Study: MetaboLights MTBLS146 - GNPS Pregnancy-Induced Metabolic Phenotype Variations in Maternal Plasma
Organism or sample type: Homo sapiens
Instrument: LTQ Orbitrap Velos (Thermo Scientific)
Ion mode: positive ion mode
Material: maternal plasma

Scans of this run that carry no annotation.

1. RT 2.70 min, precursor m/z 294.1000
mz[248.086]=101, mz[247.119]=57, mz[161.056]=673, mz[160.081]=1000, mz[133.057]=84, mz[132.058]=164

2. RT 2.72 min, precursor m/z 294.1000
mz[248.177]=119, mz[247.191]=52, mz[161.103]=809, mz[160.110]=1000, mz[133.141]=111, mz[132.152]=169

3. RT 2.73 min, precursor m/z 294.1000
mz[248.118]=114, mz[247.077]=57, mz[161.038]=823, mz[160.032]=1000, mz[133.083]=113, mz[132.076]=179

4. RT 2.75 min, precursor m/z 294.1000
mz[248.155]=68, mz[247.139]=70, mz[161.074]=479, mz[160.102]=1000, mz[133.122]=62, mz[132.119]=176

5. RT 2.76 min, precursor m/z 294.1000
mz[248.155]=89, mz[247.159]=59, mz[161.100]=609, mz[160.121]=1000, mz[133.131]=78, mz[132.126]=168

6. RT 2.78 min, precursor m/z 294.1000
mz[248.195]=122, mz[247.175]=60, mz[161.098]=732, mz[160.112]=1000, mz[133.124]=94, mz[132.111]=181

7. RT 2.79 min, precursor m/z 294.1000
mz[248.154]=70, mz[247.107]=65, mz[161.029]=504, mz[160.062]=1000, mz[133.104]=69, mz[132.050]=176

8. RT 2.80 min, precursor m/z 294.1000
mz[248.116]=99, mz[247.176]=65, mz[161.062]=657, mz[160.050]=1000, mz[133.099]=78, mz[132.090]=185

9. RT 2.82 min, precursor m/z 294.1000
mz[248.125]=95, mz[247.110]=64, mz[161.037]=600, mz[160.033]=1000, mz[133.073]=83, mz[132.075]=182

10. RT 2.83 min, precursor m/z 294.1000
mz[248.116]=61, mz[247.117]=65, mz[161.040]=425, mz[160.053]=1000, mz[133.076]=52, mz[132.071]=171

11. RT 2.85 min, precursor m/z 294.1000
mz[248.140]=105, mz[247.133]=57, mz[161.055]=720, mz[160.112]=1000, mz[133.063]=99, mz[132.094]=177

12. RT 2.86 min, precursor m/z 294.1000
mz[248.176]=95, mz[247.220]=72, mz[161.098]=610, mz[160.075]=1000, mz[133.136]=83, mz[132.130]=181

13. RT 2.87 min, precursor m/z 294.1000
mz[248.155]=87, mz[247.131]=76, mz[161.040]=565, mz[160.061]=1000, mz[133.087]=63, mz[132.072]=178

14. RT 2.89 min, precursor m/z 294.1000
mz[248.166]=118, mz[247.206]=45, mz[161.076]=732, mz[160.086]=1000, mz[133.104]=98, mz[132.091]=182

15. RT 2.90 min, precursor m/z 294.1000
mz[248.144]=62, mz[247.144]=81, mz[161.066]=445, mz[160.071]=1000, mz[133.096]=52, mz[132.079]=174

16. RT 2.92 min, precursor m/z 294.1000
mz[248.097]=114, mz[247.155]=73, mz[161.046]=769, mz[160.029]=1000, mz[133.087]=101, mz[132.091]=166

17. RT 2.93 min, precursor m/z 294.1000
mz[248.164]=98, mz[247.162]=60, mz[161.076]=730, mz[160.075]=1000, mz[133.080]=88, mz[132.088]=194

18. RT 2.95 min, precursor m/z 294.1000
mz[248.146]=86, mz[247.128]=46, mz[161.066]=582, mz[160.091]=1000, mz[133.089]=77, mz[132.087]=165

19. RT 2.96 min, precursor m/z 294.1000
mz[248.162]=108, mz[247.189]=56, mz[161.086]=772, mz[160.085]=1000, mz[133.143]=95, mz[132.122]=193

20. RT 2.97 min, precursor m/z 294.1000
mz[248.157]=68, mz[247.149]=84, mz[161.101]=489, mz[160.106]=1000, mz[133.100]=65, mz[132.093]=176

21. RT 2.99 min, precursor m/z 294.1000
mz[248.132]=80, mz[247.114]=71, mz[161.065]=547, mz[160.079]=1000, mz[133.107]=68, mz[132.114]=179

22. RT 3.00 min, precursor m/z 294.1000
mz[248.114]=92, mz[247.128]=69, mz[161.066]=595, mz[160.056]=1000, mz[133.101]=69, mz[132.105]=186

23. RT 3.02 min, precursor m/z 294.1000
mz[248.121]=119, mz[247.089]=50, mz[161.054]=765, mz[160.043]=1000, mz[133.083]=102, mz[132.067]=166

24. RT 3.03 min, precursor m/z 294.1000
mz[248.127]=122, mz[247.126]=66, mz[161.057]=752, mz[160.037]=1000, mz[133.076]=90, mz[132.066]=192

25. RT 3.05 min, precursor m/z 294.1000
mz[248.155]=71, mz[247.130]=74, mz[161.080]=501, mz[160.081]=1000, mz[133.108]=64, mz[132.115]=174

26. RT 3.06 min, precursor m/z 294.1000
mz[248.179]=124, mz[247.130]=55, mz[161.087]=767, mz[160.098]=1000, mz[133.110]=97, mz[132.106]=172

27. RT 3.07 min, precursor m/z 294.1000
mz[248.155]=82, mz[247.106]=69, mz[161.052]=501, mz[160.088]=1000, mz[133.105]=62, mz[132.101]=183

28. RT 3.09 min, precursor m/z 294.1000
mz[248.136]=90, mz[247.172]=65, mz[161.068]=505, mz[160.075]=1000, mz[133.096]=73, mz[132.091]=177

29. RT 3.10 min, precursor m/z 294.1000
mz[248.183]=114, mz[247.154]=53, mz[161.100]=774, mz[160.142]=1000, mz[133.123]=93, mz[132.145]=197

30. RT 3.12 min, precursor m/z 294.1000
mz[248.117]=77, mz[247.126]=73, mz[161.023]=483, mz[160.065]=1000, mz[133.063]=61, mz[132.063]=170

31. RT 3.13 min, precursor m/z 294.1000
mz[248.182]=87, mz[247.183]=62, mz[161.087]=547, mz[160.107]=1000, mz[133.139]=85, mz[132.159]=177

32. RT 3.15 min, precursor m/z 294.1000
mz[248.164]=72, mz[247.170]=64, mz[161.080]=515, mz[160.110]=1000, mz[133.111]=65, mz[132.113]=180

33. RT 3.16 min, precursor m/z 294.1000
mz[248.134]=70, mz[247.141]=69, mz[161.046]=484, mz[160.047]=1000, mz[133.100]=69, mz[132.116]=176

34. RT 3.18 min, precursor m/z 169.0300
mz[152.050]=366, mz[151.033]=45, mz[142.023]=36, mz[141.087]=1000, mz[126.062]=108

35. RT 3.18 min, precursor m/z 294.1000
mz[248.115]=123, mz[247.136]=57, mz[161.058]=749, mz[160.077]=1000, mz[133.092]=98, mz[132.130]=193

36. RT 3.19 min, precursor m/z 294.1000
mz[248.179]=72, mz[247.175]=64, mz[161.088]=590, mz[160.100]=1000, mz[133.090]=75, mz[132.114]=166

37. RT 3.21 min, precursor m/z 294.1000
mz[248.088]=112, mz[247.113]=64, mz[161.042]=748, mz[160.065]=1000, mz[133.067]=102, mz[132.073]=175

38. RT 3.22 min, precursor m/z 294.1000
mz[248.149]=65, mz[247.146]=73, mz[161.068]=442, mz[160.097]=1000, mz[133.128]=64, mz[132.105]=179

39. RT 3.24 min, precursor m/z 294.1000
mz[248.139]=99, mz[247.129]=61, mz[161.068]=636, mz[160.089]=1000, mz[133.110]=77, mz[132.080]=166

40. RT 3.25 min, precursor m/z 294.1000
mz[248.129]=101, mz[247.114]=52, mz[161.073]=763, mz[160.095]=1000, mz[133.124]=101, mz[132.112]=170

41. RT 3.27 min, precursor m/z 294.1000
mz[248.104]=100, mz[247.146]=73, mz[161.054]=624, mz[160.052]=1000, mz[133.058]=81, mz[132.071]=173

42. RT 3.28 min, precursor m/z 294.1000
mz[248.106]=127, mz[247.127]=63, mz[161.052]=812, mz[160.074]=1000, mz[133.073]=96, mz[132.081]=206

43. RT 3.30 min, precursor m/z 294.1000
mz[248.141]=121, mz[247.151]=61, mz[161.079]=693, mz[160.067]=1000, mz[133.117]=91, mz[132.111]=181

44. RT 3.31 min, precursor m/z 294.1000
mz[248.132]=128, mz[247.124]=68, mz[161.046]=747, mz[160.058]=1000, mz[133.065]=96, mz[132.094]=176

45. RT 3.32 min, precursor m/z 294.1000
mz[248.140]=84, mz[247.165]=78, mz[161.051]=565, mz[160.100]=1000, mz[133.090]=80, mz[132.107]=183

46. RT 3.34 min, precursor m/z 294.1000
mz[248.113]=107, mz[247.104]=71, mz[161.045]=719, mz[160.067]=1000, mz[133.073]=97, mz[132.088]=175

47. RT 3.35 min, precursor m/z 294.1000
mz[248.148]=112, mz[247.129]=64, mz[161.069]=746, mz[160.103]=1000, mz[133.122]=93, mz[132.113]=195

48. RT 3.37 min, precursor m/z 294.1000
mz[248.164]=109, mz[247.169]=67, mz[161.074]=758, mz[160.098]=1000, mz[133.114]=106, mz[132.098]=182

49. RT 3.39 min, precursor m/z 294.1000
mz[248.136]=119, mz[247.117]=54, mz[161.030]=711, mz[160.080]=1000, mz[133.041]=101, mz[132.083]=186

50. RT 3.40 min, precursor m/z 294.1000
mz[248.094]=111, mz[247.120]=54, mz[161.053]=731, mz[160.077]=1000, mz[133.077]=85, mz[132.088]=188

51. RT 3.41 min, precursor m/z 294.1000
mz[248.135]=102, mz[247.138]=70, mz[161.041]=606, mz[160.058]=1000, mz[133.096]=68, mz[132.075]=181

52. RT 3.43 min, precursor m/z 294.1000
mz[248.136]=90, mz[247.145]=77, mz[161.061]=686, mz[160.070]=1000, mz[133.080]=73, mz[132.089]=182

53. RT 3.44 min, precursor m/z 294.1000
mz[248.128]=106, mz[247.134]=54, mz[161.062]=720, mz[160.108]=1000, mz[133.092]=88, mz[132.080]=189

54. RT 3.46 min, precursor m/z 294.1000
mz[248.150]=108, mz[247.169]=55, mz[161.046]=703, mz[160.067]=1000, mz[133.061]=101, mz[132.084]=187

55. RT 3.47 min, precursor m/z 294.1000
mz[248.152]=78, mz[247.138]=63, mz[161.044]=462, mz[160.077]=1000, mz[133.101]=62, mz[132.104]=170

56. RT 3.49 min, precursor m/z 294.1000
mz[248.091]=118, mz[247.124]=63, mz[161.026]=802, mz[160.070]=1000, mz[133.056]=102, mz[132.077]=190

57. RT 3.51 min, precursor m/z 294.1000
mz[248.132]=125, mz[247.133]=54, mz[161.053]=781, mz[160.077]=1000, mz[133.076]=105, mz[132.077]=168

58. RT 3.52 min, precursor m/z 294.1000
mz[248.153]=94, mz[247.140]=55, mz[161.046]=693, mz[160.091]=1000, mz[133.070]=92, mz[132.068]=185

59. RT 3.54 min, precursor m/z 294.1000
mz[248.161]=115, mz[247.161]=62, mz[161.064]=771, mz[160.084]=1000, mz[133.088]=89, mz[132.107]=192

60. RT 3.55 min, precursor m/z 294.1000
mz[248.132]=122, mz[247.144]=55, mz[161.075]=789, mz[160.096]=1000, mz[133.096]=107, mz[132.107]=182
